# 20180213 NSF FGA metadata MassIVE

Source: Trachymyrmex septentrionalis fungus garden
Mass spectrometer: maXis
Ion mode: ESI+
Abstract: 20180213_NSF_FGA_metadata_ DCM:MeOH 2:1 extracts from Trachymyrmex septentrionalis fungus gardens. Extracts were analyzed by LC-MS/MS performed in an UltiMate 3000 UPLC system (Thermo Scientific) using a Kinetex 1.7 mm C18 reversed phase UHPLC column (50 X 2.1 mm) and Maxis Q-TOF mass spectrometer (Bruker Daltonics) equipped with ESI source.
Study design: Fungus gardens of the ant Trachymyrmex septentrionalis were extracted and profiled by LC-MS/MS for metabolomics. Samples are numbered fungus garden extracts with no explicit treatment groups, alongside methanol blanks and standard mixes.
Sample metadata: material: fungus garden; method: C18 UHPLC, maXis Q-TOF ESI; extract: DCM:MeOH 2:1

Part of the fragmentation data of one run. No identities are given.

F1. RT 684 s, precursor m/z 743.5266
DOMINANT [> 70 %]: 742.0198 710.1261 699.4541 606.5096 431.7913 186.9839 | MAJOR [30–70 %]: 729.1589 702.4393 700.9015 700.4454 674.5328 669.5263 655.6913 644.4395 563.4125 544.4346 543.0304 505.3323 430.1144 355.0883 354.9745 322.0978 289.1268 275.1200 252.9597 246.1391 184.9724 173.0838

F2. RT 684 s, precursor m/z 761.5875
DOMINANT [> 70 %]: 761.5807 | MAJOR [30–70 %]: 759.5667 | MINOR [10–30 %]: 758.5216 732.3968 706.1534 701.5840 648.4336 572.3797 565.3264 561.3103 536.3224 481.3430 476.9778 443.9380 419.3097 412.3155 392.2907 353.7696 325.1915 272.8797 254.9780 216.9153 215.1713 209.0793 188.0605 162.9928 115.9569 109.0955

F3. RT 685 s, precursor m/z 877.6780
DOMINANT [> 70 %]: 877.6763 | TRACE [≤ 10 %]: 865.6181 820.1121 817.6654 811.0239 795.4058 783.6967 776.5101 766.9722 751.0164 681.2756 677.3157 665.3248 663.8371 622.4073 622.2681 589.5580 541.1152 523.0303 512.1735 392.9084 347.0315 294.9334 231.9877 226.9489 173.1363

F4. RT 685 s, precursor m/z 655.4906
DOMINANT [> 70 %]: 655.4861 | MAJOR [30–70 %]: 287.1925 | MINOR [10–30 %]: 363.2851 344.2601 343.2552 315.2161 | TRACE [≤ 10 %]: 625.2921 595.3166 590.6456 573.0344 525.0453 489.3090 478.0487 450.9768 433.3564 425.0743 422.9686 414.2647 413.2599 351.0826 342.2299 335.2216 296.9083 288.1680 226.9526 199.0672 173.1140 135.9689

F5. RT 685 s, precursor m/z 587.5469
DOMINANT [> 70 %]: 587.5531 | TRACE [≤ 10 %]: 585.6523 585.5526 584.5269 526.9713 507.0506 505.9745 477.4783 457.0200 448.1421 424.9701 417.2734 415.9690 384.2557 345.1824 319.0465 292.0428 197.0032 167.9941

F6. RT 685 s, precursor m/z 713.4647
DOMINANT [> 70 %]: 713.4638 | MINOR [10–30 %]: 711.4409 404.9649 312.1910 197.9634 158.9601 | TRACE [≤ 10 %]: 711.3481 709.7225 655.4877 626.9796 617.2404 565.9769 490.0094 423.1172 372.9865 358.0533 311.2646 304.1558 284.0476 236.9748 226.9538 225.0835 213.1775 211.0943 187.0754 174.0204 163.1408 124.9307

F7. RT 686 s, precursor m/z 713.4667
DOMINANT [> 70 %]: 713.4562 | TRACE [≤ 10 %]: 710.1477 645.5249 592.3177 587.5457 579.0129 576.9792 547.4915 547.3450 530.9972 511.0283 507.2963 437.9834 363.1932 316.2227 308.9867 279.1523 251.0970 228.1056 226.9518 225.9783 216.9195 201.1573 187.0746 172.0341 133.0996 129.9800 115.9654

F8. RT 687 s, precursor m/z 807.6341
DOMINANT [> 70 %]: 807.6366 | TRACE [≤ 10 %]: 805.5479 726.5151 725.8569 712.9377 681.4864 674.1669 673.0056 672.9540 655.4954 647.6044 620.9684 588.5616 587.5806 587.5385 520.2459 468.1063 454.9721 412.2666 404.9524 373.0026 357.0799 281.0498 278.0565 234.0093 172.0120 167.9994 158.9622

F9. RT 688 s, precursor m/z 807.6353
DOMINANT [> 70 %]: 807.6279 | TRACE [≤ 10 %]: 805.5405 805.3514 805.2090 805.1627 765.1868 748.9556 705.3499 691.7693 681.2467 674.9973 671.5791 669.9882 629.0062 605.5245 587.5510 467.1082 417.0606 400.9565 395.2510 336.9749 333.0046 310.2797 284.9791 249.1555 222.0822 177.1223 168.0203

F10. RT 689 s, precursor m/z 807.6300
DOMINANT [> 70 %]: 807.6314 | MINOR [10–30 %]: 805.7228 776.8635 705.4362 673.5353 588.5707 588.5242 568.9916 412.9557 341.1852 314.1039 256.0614 239.0517 | TRACE [≤ 10 %]: 805.6077 805.3504 767.0043 763.6227 749.5875 741.4431 655.4826 606.9445 587.5393 587.4864 562.4373 537.4521 537.0245 469.0275 337.9367

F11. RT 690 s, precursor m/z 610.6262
DOMINANT [> 70 %]: 282.2768 | MAJOR [30–70 %]: 327.3363 310.3098 299.3020 | MINOR [10–30 %]: 311.3112 309.3216 300.3134 283.2784 | TRACE [≤ 10 %]: 608.7391 608.2479 607.5199 566.6205 547.5663 523.3260 505.9931 393.1071 328.3446 299.3698 281.2891 248.1080 235.1556 227.0261 199.9837 167.9940 133.9726

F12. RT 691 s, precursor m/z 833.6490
DOMINANT [> 70 %]: 833.6489 | TRACE [≤ 10 %]: 831.6860 811.9644 741.4380 715.0045 700.9653 697.3509 687.5714 602.3997 593.9322 587.9000 524.8665 513.1328 505.2973 498.8943 493.2115 480.7722 479.1888 468.9684 443.2470 311.2893 310.2664 284.1037 282.0331 247.1229 229.9667 226.9686 158.9575

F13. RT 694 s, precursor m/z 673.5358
DOMINANT [> 70 %]: 673.5385 | MAJOR [30–70 %]: 605.5261 | MINOR [10–30 %]: 671.5248 670.6017 614.9587 608.9972 605.4451 604.9926 587.5794 587.5438 561.4100 551.4360 540.9620 522.0453 481.3938 469.2035 386.3354 370.2473 359.1239 330.0067 318.0138 310.3132 213.0604 203.0066 129.9864 | TRACE [≤ 10 %]: 509.3022 343.2213 190.9581

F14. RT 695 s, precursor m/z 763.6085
DOMINANT [> 70 %]: 763.5989 | MINOR [10–30 %]: 121.1024 | TRACE [≤ 10 %]: 760.9362 749.1849 705.5000 700.9919 693.9962 637.9404 625.3362 610.0763 606.4930 568.9894 559.5176 525.9991 511.1459 495.9444 447.9843 431.7816 431.2463 378.9958 374.2383 340.9590 283.2517 279.0796 270.0338 246.9691 227.0380 175.0304

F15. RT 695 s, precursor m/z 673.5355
DOMINANT [> 70 %]: 673.5416 | MINOR [10–30 %]: 671.5804 670.6058 670.3381 656.9987 631.4493 631.3975 613.5350 606.5268 605.0897 604.4955 602.4165 563.4316 562.3983 561.4005 537.0140 503.2987 453.0409 450.2949 403.0019 401.0007 400.9087 396.2683 367.1112 293.2069 238.1046 183.0416 167.9878

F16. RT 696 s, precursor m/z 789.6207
DOMINANT [> 70 %]: 789.6271 | MINOR [10–30 %]: 787.5525 785.5012 784.5724 769.9697 764.1940 745.8587 724.6367 705.0406 682.2921 623.2948 602.9770 587.5508 537.4631 533.2593 451.0262 98.0672 | TRACE [≤ 10 %]: 787.6098 747.6794 723.6571 723.6204 722.6251 679.3425 660.4560 632.4865 607.3736 515.3191 251.0035

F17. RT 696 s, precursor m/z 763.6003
DOMINANT [> 70 %]: 763.6050 | MINOR [10–30 %]: 761.5851 759.8307 724.9422 706.5007 518.9755 463.1320 363.2349 354.9714 338.1663 299.1436 292.9097 270.9957 219.2027 | TRACE [≤ 10 %]: 761.6264 760.5775 720.8723 691.4516 636.0566 625.2032 607.0190 597.0193 555.9431 555.0451 423.1397 414.9668 239.1375 226.9555

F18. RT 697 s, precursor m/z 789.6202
DOMINANT [> 70 %]: 789.6257 | MINOR [10–30 %]: 722.9810 | TRACE [≤ 10 %]: 786.1686 786.0242 722.6525 721.0916 658.8441 657.4240 643.0377 605.0251 595.2639 595.0455 587.5468 583.3460 527.2672 490.9821 487.0590 448.3461 422.9741 401.9394 372.1657 306.8801 305.1031 254.9859 247.1155 237.0521 117.0931 101.0709

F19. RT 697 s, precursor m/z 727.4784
DOMINANT [> 70 %]: 727.4839 | MAJOR [30–70 %]: 725.8350 685.4326 | MINOR [10–30 %]: 725.6974 725.4853 725.1552 687.4565 687.4131 686.4359 658.9067 648.9799 603.5339 595.4736 369.0454 315.0211 301.2154 285.0411 273.0198 216.9240 | TRACE [≤ 10 %]: 679.5216 659.0146 592.2167 508.2696 469.1908 441.2227 409.7727 277.9733 268.9884

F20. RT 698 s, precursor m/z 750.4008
DOMINANT [> 70 %]: 709.3795 | MAJOR [30–70 %]: 711.3814 710.3814 | MINOR [10–30 %]: 712.3792 | TRACE [≤ 10 %]: 713.4655 693.3589 691.4821

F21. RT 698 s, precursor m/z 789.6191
DOMINANT [> 70 %]: 789.6205 | TRACE [≤ 10 %]: 787.6777 786.0119 744.8150 728.4307 724.3238 723.6536 711.3561 710.3878 673.5400 654.9475 622.8750 587.5467 554.9861 551.1721 515.0093 504.9725 470.9928 447.9847 423.1141 343.9043 341.2342 337.0038 309.2764 301.9090 271.0953 224.9354 101.0685

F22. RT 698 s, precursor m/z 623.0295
DOMINANT [> 70 %]: 623.0255 540.0026 | MAJOR [30–70 %]: 477.9889 | MINOR [10–30 %]: 621.4490 558.0327 475.9948 462.1935 455.9859 415.9766 413.9536 353.9433 331.9488 311.9442 274.9335 | TRACE [≤ 10 %]: 620.3957 542.0077 531.2533 527.2493 491.0243 490.9466 479.0197 421.9702 412.2154 393.9699 393.9332 309.9593 288.9910 153.1390

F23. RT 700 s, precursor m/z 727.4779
DOMINANT [> 70 %]: 725.5015 | MAJOR [30–70 %]: 725.8359 725.1648 724.8264 687.4571 686.4469 685.4299 | MINOR [10–30 %]: 723.5573 720.3745 684.0371 679.3148 635.3135 631.3660 629.4520 620.9881 619.0128 607.3877 577.5197 547.1559 534.2057 515.7351 478.0557 380.4124 365.2539 329.1350 298.1596 295.1576 294.9362

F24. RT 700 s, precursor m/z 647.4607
DOMINANT [> 70 %]: 647.4590 | MINOR [10–30 %]: 645.5087 645.4711 644.6392 589.5306 582.3661 563.3859 537.4355 512.3199 511.1532 505.3516 468.9605 441.2883 407.2519 348.1730 336.9950 313.0188 311.0565 278.0761 262.9149 241.0533 205.0435 180.0638 163.1528 158.9672 156.9860 | TRACE [≤ 10 %]: 415.1576 293.1199

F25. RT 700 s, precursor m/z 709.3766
DOMINANT [> 70 %]: 709.3724 354.9847 | MAJOR [30–70 %]: 707.5654 707.4608 707.3311 707.3024 707.1830 706.4905 692.4891 663.4628 641.1686 607.3824 587.1409 576.5331 575.1149 523.4835 506.9757 495.2974 455.2266 439.2146 438.9958 430.9910 411.1204 389.1292 343.2191 327.0766 162.9960 110.0508

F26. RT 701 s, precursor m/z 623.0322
DOMINANT [> 70 %]: 623.0269 540.0085 | MAJOR [30–70 %]: 477.9885 | MINOR [10–30 %]: 557.9958 541.0084 475.9930 415.9702 413.9742 393.9689 371.9742 351.9550 331.9508 289.9337 | TRACE [≤ 10 %]: 621.3747 621.2996 538.0206 487.9914 476.9971 458.0055 456.0009 433.9795 395.9659 352.9440 334.9568 289.9576 284.1113 245.9416 173.0771

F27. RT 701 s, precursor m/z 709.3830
DOMINANT [> 70 %]: 707.1509 643.5153 486.9119 241.0151 | MAJOR [30–70 %]: 705.9650 693.4505 691.5823 691.4747 664.9684 661.3617 638.8653 631.0084 621.4680 607.3961 579.3196 517.3234 474.9319 471.3035 440.2111 439.0860 437.9881 422.0914 409.3105 398.9818 381.0628 314.9997 219.1734 172.0264

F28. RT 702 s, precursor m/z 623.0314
DOMINANT [> 70 %]: 623.0372 540.0051 | MAJOR [30–70 %]: 558.0165 477.9910 | MINOR [10–30 %]: 621.4222 621.3691 620.3622 619.3798 619.3475 552.0837 541.0199 493.9966 475.0489 456.9934 455.9843 395.9746 393.9776 371.9756 351.8805 333.9492 269.9334 248.9816 247.9969 243.9441 197.0812 163.1471 158.9625 146.9729

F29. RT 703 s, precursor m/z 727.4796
DOMINANT [> 70 %]: 727.4836 | MINOR [10–30 %]: 725.4639 685.4260 | TRACE [≤ 10 %]: 725.2788 725.1237 720.2747 686.4792 684.3547 659.0355 658.9857 657.5777 644.9936 616.3760 613.0279 612.4176 576.1555 512.1268 511.1649 441.3065 433.0061 427.2393 359.2764 311.0846 305.0216 273.9778 256.0050 219.1025 107.9643

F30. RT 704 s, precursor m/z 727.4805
DOMINANT [> 70 %]: 727.4744 | MINOR [10–30 %]: 725.4931 | TRACE [≤ 10 %]: 725.8188 725.6155 725.1601 724.8268 724.6415 718.6219 706.4653 686.4358 685.4203 661.0130 647.4095 643.9727 593.0319 591.1219 580.9922 439.1915 427.2604 422.2372 336.1644 322.9824 318.9951 213.0089 194.9891 191.0925 172.9833 117.9538

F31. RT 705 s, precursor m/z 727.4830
DOMINANT [> 70 %]: 727.4748 | MINOR [10–30 %]: 725.4755 | TRACE [≤ 10 %]: 725.7189 725.5777 725.1541 724.8318 724.7796 718.8912 709.4672 687.4043 686.4199 685.4310 662.4628 619.5110 599.4094 596.2635 587.5298 491.0401 485.0578 456.9818 427.2447 404.2053 355.1293 337.0764 222.9681 205.1266 149.1128 120.9667

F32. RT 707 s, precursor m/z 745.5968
DOMINANT [> 70 %]: 745.5895 | MINOR [10–30 %]: 743.5624 741.9656 705.4919 675.5679 619.5350 551.5063 509.3447 485.1693 451.1817 406.9304 368.1600 292.8088 225.0682 171.0418 158.9595 | TRACE [≤ 10 %]: 741.4823 709.3721 681.0460 677.5671 652.4446 618.1937 560.1160 544.0059 371.2469 333.0157 226.9451 217.1085

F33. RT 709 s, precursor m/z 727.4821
DOMINANT [> 70 %]: 727.4780 | TRACE [≤ 10 %]: 725.4636 725.3206 725.1527 724.8527 724.8109 710.1678 685.4354 663.5631 663.4870 659.1154 654.1129 643.3547 637.3373 591.3828 566.3281 557.2777 542.1102 527.8232 447.9404 427.2383 392.9538 388.2497 259.9536 210.0435 177.0518 155.0075 121.0973

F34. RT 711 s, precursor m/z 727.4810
DOMINANT [> 70 %]: 727.4766 | TRACE [≤ 10 %]: 725.8241 725.4668 725.1561 725.0424 724.8837 724.4637 706.4891 704.9551 698.9556 687.4377 686.4332 685.4417 642.3450 620.5203 596.3672 358.9961 331.1176 330.9551 313.0984 307.8909 237.0501 228.9961 223.9694 218.0712 216.9192 201.0433 190.0010

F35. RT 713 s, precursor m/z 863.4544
DOMINANT [> 70 %]: 727.4816 | MAJOR [30–70 %]: 728.4830 | MINOR [10–30 %]: 860.6550 729.5060 484.4116 421.9447 295.1228 | TRACE [≤ 10 %]: 861.4291 861.1224 860.4013 815.0612 778.9865 778.6528 776.6913 730.4792 727.5554 727.3846 725.4362 651.4785 601.0254 527.9934 491.1264 484.9558 380.9191 340.9501 307.9120 290.0128 120.9522

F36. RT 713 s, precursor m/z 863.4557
DOMINANT [> 70 %]: 727.4891 | MAJOR [30–70 %]: 728.4889 | MINOR [10–30 %]: 795.3477 729.4724 697.3728 415.0441 226.9517 | TRACE [≤ 10 %]: 861.2916 824.3987 820.0146 776.6328 729.5130 728.4331 728.3928 725.4607 714.4779 676.9638 648.9474 627.5766 622.2116 567.1990 553.4489 545.0027 489.3953 483.0057 447.0188 399.0221 274.9043

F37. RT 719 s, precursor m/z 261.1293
DOMINANT [> 70 %]: 261.1281 | MINOR [10–30 %]: 190.0152 159.1121 155.8261 107.0852 | TRACE [≤ 10 %]: 176.1183

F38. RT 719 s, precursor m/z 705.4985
DOMINANT [> 70 %]: 705.5076 453.2230 | MAJOR [30–70 %]: 579.3627 454.2235 | MINOR [10–30 %]: 499.3784 413.0078 327.0704 241.1107 225.0107 217.1087 201.0430 | TRACE [≤ 10 %]: 703.5186 702.0537 664.9886 637.3977 603.7281 583.3869 569.9938 545.1210 519.1827 440.2057 422.3381 419.3334 347.1024 347.0366 329.0847 241.0372 215.0431

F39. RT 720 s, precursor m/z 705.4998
DOMINANT [> 70 %]: 705.5057 | MAJOR [30–70 %]: 580.3734 579.3604 | MINOR [10–30 %]: 703.4216 691.5206 646.9807 599.8940 581.3616 567.2054 567.0057 531.2260 453.2097 451.0544 448.2408 363.9288 328.0843 328.0362 327.0742 265.1224 175.0012 | TRACE [≤ 10 %]: 701.6292 664.9740 636.9810 570.3511 498.0450 347.2351 226.9460 158.9600

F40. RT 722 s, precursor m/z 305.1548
DOMINANT [> 70 %]: 305.1562 | MINOR [10–30 %]: 133.9701

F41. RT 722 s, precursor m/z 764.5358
DOMINANT [> 70 %]: 727.4803 | MAJOR [30–70 %]: 705.5030 580.3629 579.3595 | MINOR [10–30 %]: 764.5378 707.5129 706.5090 453.2184 | TRACE [≤ 10 %]: 762.6248 761.5907 728.5012 725.4116 704.5124 673.7104 642.3730 620.8420 619.4023 604.4721 581.3951 567.2681 480.9499 455.2452 447.1870 388.2029 355.2792 327.0821 325.1235 314.1339

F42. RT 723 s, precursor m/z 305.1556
DOMINANT [> 70 %]: 305.1579 | MINOR [10–30 %]: 236.1379 149.1165 | TRACE [≤ 10 %]: 303.1411 301.8521

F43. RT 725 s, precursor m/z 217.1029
DOMINANT [> 70 %]: 217.1031 | MINOR [10–30 %]: 174.1146 | TRACE [≤ 10 %]: 186.9113 174.0807 162.1000 161.0783 147.0892 133.9312

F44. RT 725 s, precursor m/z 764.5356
DOMINANT [> 70 %]: 727.4874 | MAJOR [30–70 %]: 706.5070 705.5123 | MINOR [10–30 %]: 764.5247 580.3691 579.3629 454.2214 453.2195 | TRACE [≤ 10 %]: 761.8575 732.0454 730.0043 728.4887 727.3879 719.5205 707.5303 707.4829 682.9540 603.5694 594.4073 563.2269 560.2410 453.0955 443.9575 368.1395 338.0437 328.0885 327.0806 265.2351

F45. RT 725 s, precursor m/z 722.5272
DOMINANT [> 70 %]: 705.5110 579.3585 | MAJOR [30–70 %]: 706.4959 453.2188 327.0731 | MINOR [10–30 %]: 707.5023 705.3546 700.1403 677.2145 657.5499 587.1525 580.3648 577.0605 571.2687 557.2058 552.1089 524.8773 519.2906 483.2962 455.2170 427.0117 387.0337 361.3249 251.0230 222.9782 215.0435 158.9656 157.1186

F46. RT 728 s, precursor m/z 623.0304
DOMINANT [> 70 %]: 623.0330 540.0048 | MAJOR [30–70 %]: 393.9681 | MINOR [10–30 %]: 558.0201 477.9884 475.9924 351.9598 331.9579 125.9895 | TRACE [≤ 10 %]: 620.3979 619.6226 541.0106 457.9768 456.9973 455.9860 415.9756 414.9753 413.9799 409.1510 396.9578 329.9564 291.9366 290.9261 288.9478 269.9423 204.9754 186.9597 170.9701

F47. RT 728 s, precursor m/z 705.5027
DOMINANT [> 70 %]: 705.4958 579.3499 | MAJOR [30–70 %]: 580.3539 454.2178 453.2105 | MINOR [10–30 %]: 589.0103 581.3680 327.0708 | TRACE [≤ 10 %]: 641.6016 599.0351 563.4903 468.8914 464.8377 453.9897 419.0363 386.1795 385.1720 344.8918 328.0611 316.0573 312.0181 299.0569 294.1527 272.9481 270.0274 251.0322 226.9472 196.8590

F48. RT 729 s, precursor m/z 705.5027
DOMINANT [> 70 %]: 705.4999 579.3613 453.2192 | MAJOR [30–70 %]: 327.0751 | MINOR [10–30 %]: 580.3509 454.2243 437.1869 | TRACE [≤ 10 %]: 703.3629 702.6290 581.3608 539.1824 519.2820 483.0457 360.9619 342.0329 330.0279 328.0854 314.9184 309.0071 305.9924 301.0649 282.8204 276.8742 267.1075 221.0742 215.0412 206.8894 147.1129

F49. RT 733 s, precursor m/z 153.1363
DOMINANT [> 70 %]: 153.1369 | MINOR [10–30 %]: 111.0906 | TRACE [≤ 10 %]: 149.0864 137.1012 136.0977 135.0899 125.1033 124.1036 123.0851 110.0805 109.0665 108.0794 107.0539 98.0842 98.0691 96.0779

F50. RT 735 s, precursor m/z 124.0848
DOMINANT [> 70 %]: 124.0852 | MINOR [10–30 %]: 107.0571 | TRACE [≤ 10 %]: 122.0848 108.0638 106.0645

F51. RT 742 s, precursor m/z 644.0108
DOMINANT [> 70 %]: 644.0155 | MINOR [10–30 %]: 635.2444 557.2015 547.9809 479.0746 428.3043 395.0201 348.8104 162.9868 | TRACE [≤ 10 %]: 641.5567 632.6960 621.9301 617.5449 536.6633 432.0836 356.8120 340.8703 313.2752 302.9699 274.8507 242.8262 221.0082 192.8571 116.9581
